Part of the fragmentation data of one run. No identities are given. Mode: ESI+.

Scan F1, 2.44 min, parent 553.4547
m/z (Th) | RA
:-: | :-:
59.0623 | 30
88.0765 | 1
104.1034 | 2
116.9751 | 2
184.0736 | 18
195.0348 | 4
341.2971 | 1
456.1249 | 5
493.0476 | 5
493.2019 | 3
495.3622 | 2
497.3420 | 8
511.1830 | 5
553.4512 | 100

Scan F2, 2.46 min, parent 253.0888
m/z (Th) | RA
:-: | :-:
59.0636 | 38
88.9388 | 3
114.9539 | 2
116.9684 | 66
134.9784 | 5
195.0362 | 100
253.0918 | 9

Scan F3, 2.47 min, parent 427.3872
m/z (Th) | RA
:-: | :-:
146.8718 | 2
148.8873 | 2
217.0186 | 5
232.9804 | 3
232.9937 | 11
307.2068 | 2
307.2300 | 3
324.3247 | 100
324.9008 | 6
410.3561 | 2
427.3890 | 36

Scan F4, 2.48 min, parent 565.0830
m/z (Th) | RA
:-: | :-:
104.1090 | 2
116.9682 | 3
195.0349 | 29
268.9469 | 4
282.1682 | 7
310.9976 | 2
329.0010 | 5
329.0157 | 8
353.0438 | 3
371.0525 | 100
423.2928 | 2
423.7947 | 4
505.2429 | 2
530.4249 | 4
546.8486 | 3
547.4302 | 4
548.4231 | 4

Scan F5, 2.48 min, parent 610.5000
m/z (Th) | RA
:-: | :-:
184.0746 | 6
261.2267 | 3
277.2159 | 6
279.2325 | 35
295.2289 | 8
297.2413 | 6
315.2502 | 4
327.2266 | 15
328.2321 | 10
355.0687 | 5
373.3496 | 3
389.3437 | 6
391.3531 | 6
403.3565 | 20
416.2123 | 5
521.4213 | 3
529.4762 | 3
539.4429 | 7
557.4564 | 43
575.4625 | 100
593.4731 | 77
610.5018 | 29

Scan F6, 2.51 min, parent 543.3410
m/z (Th) | RA
:-: | :-:
86.0992 | 1
104.1081 | 6
162.9475 | 2
217.0076 | 1
240.1004 | 1
316.9442 | 3
323.2199 | 1
341.3047 | 3
376.0202 | 1
379.2675 | 2
447.2103 | 3
459.2100 | 1
459.2281 | 2
465.2263 | 1
504.8041 | 2
506.2826 | 2
506.3106 | 2
506.3624 | 11
507.3851 | 1
513.8074 | 9
541.5867 | 2
543.3435 | 100

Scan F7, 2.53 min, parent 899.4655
m/z (Th) | RA
:-: | :-:
104.1084 | 2
543.8339 | 5
546.3440 | 3
547.3547 | 5
557.2469 | 6
617.1795 | 14
705.4424 | 5
720.2813 | 5
720.3135 | 7
804.3577 | 9
804.3817 | 9
822.3958 | 4
864.4308 | 100
882.4060 | 9
882.4337 | 61
882.4694 | 30
899.4714 | 83

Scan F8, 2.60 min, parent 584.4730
m/z (Th) | RA
:-: | :-:
203.1432 | 3
219.1747 | 100
220.1779 | 78
371.2267 | 3
526.3724 | 8
567.3636 | 2
567.4467 | 8
584.4688 | 25

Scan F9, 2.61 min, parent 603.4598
m/z (Th) | RA
:-: | :-:
321.2104 | 100
339.2209 | 15
603.4636 | 75

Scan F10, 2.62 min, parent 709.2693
m/z (Th) | RA
:-: | :-:
232.9827 | 6
324.9094 | 8
342.9171 | 4
427.0130 | 88
445.0219 | 18
515.2350 | 4
515.3590 | 2
589.3411 | 2
647.3013 | 3
649.4092 | 2
651.4314 | 2
709.2660 | 100

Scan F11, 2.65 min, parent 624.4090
m/z (Th) | RA
:-: | :-:
59.0633 | 19
104.1102 | 1
184.0717 | 4
185.0742 | 1
186.0793 | 3
219.1749 | 4
259.0131 | 3
279.2318 | 1
344.2584 | 1
504.2353 | 5
506.2958 | 1
525.3736 | 1
561.3277 | 3
562.3115 | 13
564.2523 | 4
565.2367 | 2
589.4480 | 2
589.4877 | 3
606.4374 | 2
607.4666 | 5
622.3999 | 2
624.4091 | 100

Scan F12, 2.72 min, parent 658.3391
m/z (Th) | RA
:-: | :-:
528.1860 | 4
529.1841 | 6
581.2377 | 5
582.2474 | 8
583.2369 | 5
584.2455 | 11
585.2543 | 28
637.2994 | 4
638.3155 | 14
639.3067 | 11
640.3139 | 14
641.3123 | 100
658.3427 | 22

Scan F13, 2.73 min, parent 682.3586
m/z (Th) | RA
:-: | :-:
184.0753 | 1
337.0228 | 2
525.1638 | 5
581.2158 | 1
581.2395 | 14
637.2665 | 1
637.3014 | 19
637.3434 | 1
665.4459 | 1
682.3608 | 100

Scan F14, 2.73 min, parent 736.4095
m/z (Th) | RA
:-: | :-:
83.0874 | 1
100.1123 | 11
637.2994 | 2
736.4044 | 100

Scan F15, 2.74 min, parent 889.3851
m/z (Th) | RA
:-: | :-:
59.0636 | 8
116.9687 | 2
195.0366 | 28
253.0895 | 100
695.3549 | 26
889.3884 | 23

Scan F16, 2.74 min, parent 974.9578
m/z (Th) | RA
:-: | :-:
525.1725 | 3
581.2379 | 16
582.2540 | 3
637.3031 | 100
638.3055 | 16
639.3099 | 10
639.3441 | 3
640.3116 | 7
654.3333 | 20
659.2850 | 81
660.2828 | 3
974.9546 | 56

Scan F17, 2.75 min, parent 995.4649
m/z (Th) | RA
:-: | :-:
581.2300 | 3
637.3016 | 21
638.2756 | 3
638.3028 | 11
638.3235 | 3
654.3502 | 4
655.3256 | 8
659.2877 | 100
660.2988 | 4
695.3515 | 67
695.3984 | 3
696.3735 | 4
995.4746 | 7

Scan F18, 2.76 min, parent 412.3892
m/z (Th) | RA
:-: | :-:
59.0629 | 77
100.1103 | 4
217.0193 | 10
218.0240 | 3
218.0532 | 3
232.9772 | 11
293.0021 | 7
293.0223 | 7
309.2189 | 4
352.0227 | 2
352.0426 | 4
412.3905 | 100

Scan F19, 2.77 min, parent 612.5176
m/z (Th) | RA
:-: | :-:
95.0850 | 4
155.1078 | 3
173.1309 | 4
243.2141 | 4
261.2202 | 8
263.2396 | 4
279.2314 | 80
281.2496 | 7
297.2409 | 21
299.2609 | 4
315.2537 | 22
317.2673 | 7
391.3582 | 7
405.3719 | 23
435.3418 | 9
523.4406 | 4
541.4645 | 8
559.4689 | 42
567.4415 | 4
577.4800 | 100
595.4888 | 67
612.5129 | 21

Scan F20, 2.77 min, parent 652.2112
m/z (Th) | RA
:-: | :-:
184.0732 | 100
186.0774 | 5
321.2025 | 19
355.0745 | 10
399.9182 | 3
567.1288 | 4
635.2833 | 48

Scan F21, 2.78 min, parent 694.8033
m/z (Th) | RA
:-: | :-:
59.0630 | 73
184.0734 | 2
579.5356 | 100
581.2427 | 4
581.2535 | 2
614.4503 | 2
634.4394 | 6
635.4440 | 4
637.2921 | 7
637.3143 | 3
656.2726 | 4
686.2781 | 9
693.1282 | 7
694.8040 | 11

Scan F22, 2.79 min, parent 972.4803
m/z (Th) | RA
:-: | :-:
525.1748 | 3
581.2405 | 16
637.3013 | 100
638.3069 | 2
654.3298 | 24
972.4743 | 19

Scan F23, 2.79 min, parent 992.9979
m/z (Th) | RA
:-: | :-:
59.0653 | 3
581.2399 | 15
637.3013 | 100
654.3282 | 16
695.3561 | 99

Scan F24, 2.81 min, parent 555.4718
m/z (Th) | RA
:-: | :-:
59.0627 | 19
207.0327 | 2
223.0656 | 9
224.0586 | 4
266.1805 | 3
266.9987 | 1
281.0545 | 5
282.0527 | 4
355.0702 | 7
356.0732 | 17
371.1003 | 9
372.0952 | 16
390.9786 | 2
391.2036 | 1
473.2176 | 4
495.1719 | 1
497.2835 | 3
519.4821 | 1
520.1353 | 1
520.4105 | 4
538.4126 | 3
555.4692 | 100

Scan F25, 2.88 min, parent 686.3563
m/z (Th) | RA
:-: | :-:
133.0864 | 3
177.1102 | 3
184.0824 | 3
299.2935 | 2
313.1201 | 2
355.0815 | 5
369.1838 | 6
429.0979 | 7
430.0856 | 9
431.0970 | 2
513.2479 | 3
557.2000 | 6
563.3484 | 3
613.2655 | 7
626.4091 | 2
669.3280 | 100
669.3897 | 4
669.5119 | 27
686.3605 | 30

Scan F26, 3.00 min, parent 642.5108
m/z (Th) | RA
:-: | :-:
89.0587 | 1
195.0357 | 2
256.2538 | 2
361.2314 | 2
362.2219 | 2
369.3451 | 1
522.3735 | 1
579.3197 | 4
584.4058 | 5
607.4903 | 1
625.4865 | 11
642.5073 | 100

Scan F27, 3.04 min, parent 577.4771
m/z (Th) | RA
:-: | :-:
149.1016 | 2
161.1275 | 3
184.0751 | 1
217.1510 | 2
277.2193 | 6
391.3471 | 4
391.3641 | 5
405.3720 | 14
427.3590 | 3
434.1555 | 3
435.1788 | 5
517.3622 | 8
523.4484 | 7
541.4406 | 6
545.4075 | 12
559.3912 | 2
559.4630 | 68
559.5034 | 2
577.4774 | 100

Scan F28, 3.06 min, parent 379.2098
m/z (Th) | RA
:-: | :-:
55.0620 | 6
101.0614 | 16
135.0794 | 5
149.0184 | 7
149.0253 | 58
154.9315 | 40
214.9513 | 100
217.0168 | 30
256.9604 | 58
258.9563 | 19
280.1080 | 13
290.9850 | 27
319.0107 | 21
379.2080 | 55

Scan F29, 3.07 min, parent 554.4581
m/z (Th) | RA
:-: | :-:
73.0486 | 3
133.0879 | 4
207.0333 | 11
223.0627 | 29
225.0428 | 3
267.0000 | 22
281.0513 | 24
285.0086 | 4
297.0850 | 7
299.0634 | 4
327.2006 | 3
341.0175 | 3
355.0695 | 71
371.1002 | 100
429.0826 | 3
537.1450 | 10
537.4362 | 22
554.4614 | 54

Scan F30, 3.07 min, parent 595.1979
m/z (Th) | RA
:-: | :-:
59.0628 | 36
279.2222 | 1
279.2360 | 8
321.1228 | 2
387.2900 | 2
391.3571 | 3
391.3753 | 2
392.3579 | 4
401.2029 | 2
406.3657 | 3
542.4509 | 2
551.1601 | 4
559.4579 | 9
559.5648 | 4
560.4756 | 36
577.5056 | 1
578.4758 | 9
578.4954 | 6
595.1992 | 100

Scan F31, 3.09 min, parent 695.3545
m/z (Th) | RA
:-: | :-:
59.0634 | 13
580.5244 | 5
580.5430 | 13
633.4583 | 2
635.4515 | 26
637.3823 | 2
659.4330 | 2
695.3538 | 100

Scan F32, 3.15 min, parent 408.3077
m/z (Th) | RA
:-: | :-:
81.0202 | 20
89.0599 | 10
94.0265 | 8
133.0886 | 9
149.0234 | 35
164.1028 | 13
192.1402 | 4
195.0373 | 6
195.1198 | 38
206.1508 | 4
220.1690 | 16
221.1728 | 74
222.1787 | 10
248.1635 | 12
250.1764 | 100
266.1706 | 43
279.1637 | 8
362.2989 | 16
391.2794 | 45
391.3394 | 22
406.2903 | 38
408.3046 | 85

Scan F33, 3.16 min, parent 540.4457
m/z (Th) | RA
:-: | :-:
89.0607 | 9
133.0865 | 12
165.1306 | 4
177.1134 | 6
195.0392 | 11
245.2219 | 3
251.1983 | 6
270.2402 | 5
279.2317 | 5
327.2014 | 40
357.3183 | 5
372.9769 | 4
445.4029 | 3
469.3970 | 6
480.2607 | 4
481.2200 | 3
487.4155 | 18
487.4334 | 4
505.4268 | 29
522.4271 | 3
523.4290 | 34
540.4404 | 100

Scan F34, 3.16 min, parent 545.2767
m/z (Th) | RA
:-: | :-:
91.0554 | 4
144.9480 | 2
152.9775 | 3
165.0298 | 5
183.0415 | 17
229.0017 | 40
240.0801 | 3
379.0904 | 4
379.1087 | 4
397.0161 | 3
435.1674 | 100
526.8899 | 4
527.4019 | 2
545.2738 | 45

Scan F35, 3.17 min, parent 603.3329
m/z (Th) | RA
:-: | :-:
59.0615 | 7
59.0663 | 2
91.0566 | 3
116.9681 | 2
195.0301 | 2
229.0097 | 3
240.0865 | 6
317.1962 | 3
323.2664 | 2
324.9026 | 2
435.1518 | 4
435.1733 | 12
541.1386 | 4
541.2191 | 1
543.3488 | 3
543.3701 | 5
545.1213 | 5
545.1353 | 1
545.2693 | 3
556.3096 | 4
585.4326 | 3
603.3292 | 100

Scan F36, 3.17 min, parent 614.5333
m/z (Th) | RA
:-: | :-:
97.1029 | 3
133.0828 | 4
171.1030 | 5
193.1614 | 4
207.1737 | 4
235.2415 | 4
245.2249 | 24
253.2466 | 3
263.2362 | 34
279.2338 | 5
280.2398 | 4
281.2470 | 100
299.2582 | 41
317.2693 | 86
415.2492 | 11
419.3674 | 6
437.3721 | 3
459.0085 | 4
543.4700 | 3
561.4826 | 29
579.4949 | 90
597.5030 | 50

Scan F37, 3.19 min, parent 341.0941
m/z (Th) | RA
:-: | :-:
59.0640 | 9
86.1004 | 1
98.9777 | 1
145.0995 | 2
146.0591 | 1
151.0569 | 2
152.0592 | 4
165.0692 | 3
171.0559 | 1
181.0630 | 2
220.9208 | 2
228.0862 | 2
229.0377 | 2
229.0496 | 1
229.0560 | 2
242.1138 | 1
251.0402 | 3
259.0722 | 5
265.0662 | 4
280.9351 | 2
296.2925 | 46
341.0983 | 100

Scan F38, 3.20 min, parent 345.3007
m/z (Th) | RA
:-: | :-:
57.0709 | 4
59.0630 | 7
71.0873 | 6
81.0725 | 3
85.1026 | 3
95.0858 | 9
97.1014 | 4
109.1040 | 4
123.1175 | 3
174.9930 | 3
235.2436 | 2
253.2518 | 30
262.9823 | 6
271.2604 | 5
285.0424 | 2
285.0646 | 4
327.2910 | 100
328.0817 | 38
345.3024 | 21

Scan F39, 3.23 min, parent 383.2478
m/z (Th) | RA
:-: | :-:
309.2120 | 5
323.2240 | 100
324.2341 | 2
324.3235 | 3
341.2340 | 23
355.3705 | 3
383.2493 | 23

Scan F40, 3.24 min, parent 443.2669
m/z (Th) | RA
:-: | :-:
309.2095 | 60
323.2244 | 100
324.2255 | 3
327.2206 | 14
341.2353 | 27
383.2461 | 33
443.2661 | 58

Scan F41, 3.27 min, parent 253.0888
m/z (Th) | RA
:-: | :-:
59.0632 | 40
88.9381 | 3
114.9517 | 4
116.9680 | 76
134.9797 | 5
152.9897 | 2
195.0356 | 100
253.0891 | 8

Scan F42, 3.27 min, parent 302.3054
m/z (Th) | RA
:-: | :-:
109.1023 | 12
135.0668 | 28
137.1348 | 28
159.1288 | 30
188.9976 | 16
267.1905 | 10
267.2043 | 48
285.2039 | 50
285.2778 | 100

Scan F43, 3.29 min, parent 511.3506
m/z (Th) | RA
:-: | :-:
59.0633 | 27
184.0672 | 9
331.2100 | 6
434.3563 | 2
451.1790 | 5
493.3636 | 7
511.3532 | 100

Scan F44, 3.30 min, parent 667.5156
m/z (Th) | RA
:-: | :-:
309.2085 | 23
323.2243 | 52
327.2183 | 6
341.2341 | 12
382.2599 | 2
383.2445 | 6
401.2752 | 1
607.4941 | 39
614.1933 | 2
625.5010 | 4
667.5127 | 100

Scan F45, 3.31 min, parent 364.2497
m/z (Th) | RA
:-: | :-:
67.0538 | 3
71.0857 | 4
85.1015 | 4
86.1066 | 4
95.0869 | 3
97.0983 | 2
110.1065 | 4
124.1171 | 3
254.2541 | 10
255.2606 | 16
255.2766 | 3
323.2253 | 49
327.2907 | 7
329.2954 | 100
341.2341 | 10
347.3060 | 53

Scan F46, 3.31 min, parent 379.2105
m/z (Th) | RA
:-: | :-:
55.0600 | 7
149.0252 | 100
217.0147 | 7
280.0819 | 15
338.1988 | 12

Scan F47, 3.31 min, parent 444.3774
m/z (Th) | RA
:-: | :-:
59.0629 | 85
309.2177 | 7
310.2124 | 22
311.2008 | 9
311.2996 | 3
323.2239 | 12
324.2278 | 62
328.2265 | 2
341.2374 | 4
342.2401 | 10
367.2653 | 22
384.2492 | 12
384.2693 | 5
402.2521 | 2
427.2405 | 2
444.3774 | 100

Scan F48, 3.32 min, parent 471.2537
m/z (Th) | RA
:-: | :-:
129.0545 | 1
224.8306 | 1
308.9327 | 2
323.2277 | 3
327.2820 | 9
328.2824 | 4
328.2956 | 11
328.3109 | 2
411.0390 | 3
436.2869 | 22
436.3538 | 3
454.2790 | 3
471.2564 | 100

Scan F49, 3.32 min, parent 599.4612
m/z (Th) | RA
:-: | :-:
203.1414 | 1
204.1507 | 1
219.1742 | 49
220.1770 | 57
221.1797 | 20
314.9825 | 2
317.2572 | 2
539.2109 | 2
539.2360 | 8
539.2678 | 2
546.5008 | 4
564.4969 | 4
581.4572 | 3
582.3903 | 6
599.4589 | 100

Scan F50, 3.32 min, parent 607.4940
m/z (Th) | RA
:-: | :-:
195.0385 | 3
323.2256 | 100
341.2366 | 23
359.2478 | 2
367.2820 | 3
413.2696 | 2
607.4932 | 94

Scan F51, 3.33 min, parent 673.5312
m/z (Th) | RA
:-: | :-:
329.2431 | 100
367.2797 | 12
389.2672 | 10
613.4854 | 5
613.5051 | 5
631.4960 | 5
673.5249 | 55

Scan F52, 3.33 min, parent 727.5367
m/z (Th) | RA
:-: | :-:
309.2103 | 14
323.2271 | 16
383.2502 | 8
443.2675 | 17
607.4948 | 19
667.5128 | 100
668.5139 | 2
685.5241 | 2
727.5383 | 11

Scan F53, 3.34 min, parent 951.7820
m/z (Th) | RA
:-: | :-:
309.2079 | 4
323.2234 | 4
607.4960 | 11
667.5109 | 100
891.7556 | 7
891.7866 | 3
951.7834 | 21

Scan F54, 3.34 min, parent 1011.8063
m/z (Th) | RA
:-: | :-:
309.2093 | 5
635.4798 | 2
667.5133 | 100
685.5217 | 5
727.5329 | 12
951.7867 | 12
1011.8071 | 73

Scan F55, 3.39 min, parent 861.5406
m/z (Th) | RA
:-: | :-:
184.0741 | 4
232.9818 | 10
325.0282 | 5
411.0444 | 3
503.2377 | 28
515.5846 | 2
517.2553 | 100
517.3397 | 3
518.2523 | 5
535.2835 | 2
576.3000 | 4
577.2742 | 50
667.4075 | 3
705.4642 | 3
765.4816 | 5
801.4215 | 3
801.4698 | 4
801.5129 | 20
801.5336 | 8
861.5406 | 77

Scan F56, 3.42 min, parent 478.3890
m/z (Th) | RA
:-: | :-:
112.0785 | 1
116.9697 | 1
136.0768 | 1
140.0706 | 7
164.0690 | 4
176.0701 | 4
195.0363 | 3
311.2932 | 1
414.3680 | 6
416.3857 | 1
424.3587 | 3
432.3860 | 4
442.3669 | 20
460.3761 | 43
461.3211 | 1
478.3861 | 100

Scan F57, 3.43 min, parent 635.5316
m/z (Th) | RA
:-: | :-:
59.0629 | 20
104.1092 | 1
195.0322 | 4
215.1363 | 2
293.0009 | 4
329.2320 | 1
337.2041 | 1
355.2211 | 7
441.2952 | 2
441.9996 | 2
509.3062 | 3
517.2444 | 10
572.3793 | 2
575.3004 | 5
575.3192 | 3
575.3884 | 2
582.3391 | 2
582.4191 | 3
599.3975 | 1
618.1784 | 2
618.3802 | 3
635.5287 | 100

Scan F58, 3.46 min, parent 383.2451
m/z (Th) | RA
:-: | :-:
59.0638 | 5
130.9347 | 3
296.9579 | 7
320.9353 | 5
323.2228 | 100
325.2848 | 8
339.0112 | 33
341.2317 | 8

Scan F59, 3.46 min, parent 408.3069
m/z (Th) | RA
:-: | :-:
81.0223 | 6
113.1318 | 5
149.0239 | 70
150.0907 | 9
167.0307 | 12
178.1181 | 6
195.1223 | 28
206.1572 | 22
221.1747 | 63
236.1688 | 4
250.1745 | 100
266.1754 | 27
279.1566 | 24
294.1681 | 10
299.0788 | 10
349.2440 | 32
362.3073 | 46
373.3141 | 14
391.2792 | 21
391.2931 | 6
391.3331 | 18
408.3089 | 33

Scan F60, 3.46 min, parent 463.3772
m/z (Th) | RA
:-: | :-:
135.0844 | 2
137.0693 | 4
139.0759 | 6
151.0800 | 2
167.0745 | 2
175.1154 | 2
177.0916 | 20
193.0829 | 4
203.1005 | 2
221.1497 | 2
281.0534 | 4
342.0273 | 5
360.0264 | 2
385.3437 | 13
399.3606 | 21
403.3558 | 11
417.3610 | 4
417.3768 | 10
427.3549 | 25
445.3633 | 74
446.1097 | 7
463.3726 | 100

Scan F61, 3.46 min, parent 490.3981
m/z (Th) | RA
:-: | :-:
59.0648 | 21
138.0564 | 5
166.0470 | 25
432.3498 | 100
490.3935 | 63

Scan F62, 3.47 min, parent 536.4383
m/z (Th) | RA
:-: | :-:
59.0645 | 6
140.0691 | 4
195.0379 | 3
281.0513 | 5
414.3725 | 5
416.3852 | 3
442.3576 | 6
442.3801 | 4
460.3729 | 32
478.3841 | 100
501.2356 | 3
536.4391 | 77

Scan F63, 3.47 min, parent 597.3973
m/z (Th) | RA
:-: | :-:
203.1333 | 3
219.1733 | 100
539.4464 | 3
562.4653 | 7
562.4905 | 14
580.5008 | 19
597.3984 | 38

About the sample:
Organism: Homo sapiens
This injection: clinical group: treatment-resistant depression; material: blood plasma; time: baseline before first ECT; treatment: electroconvulsive therapy; method: QTOF positive mode
Dataset: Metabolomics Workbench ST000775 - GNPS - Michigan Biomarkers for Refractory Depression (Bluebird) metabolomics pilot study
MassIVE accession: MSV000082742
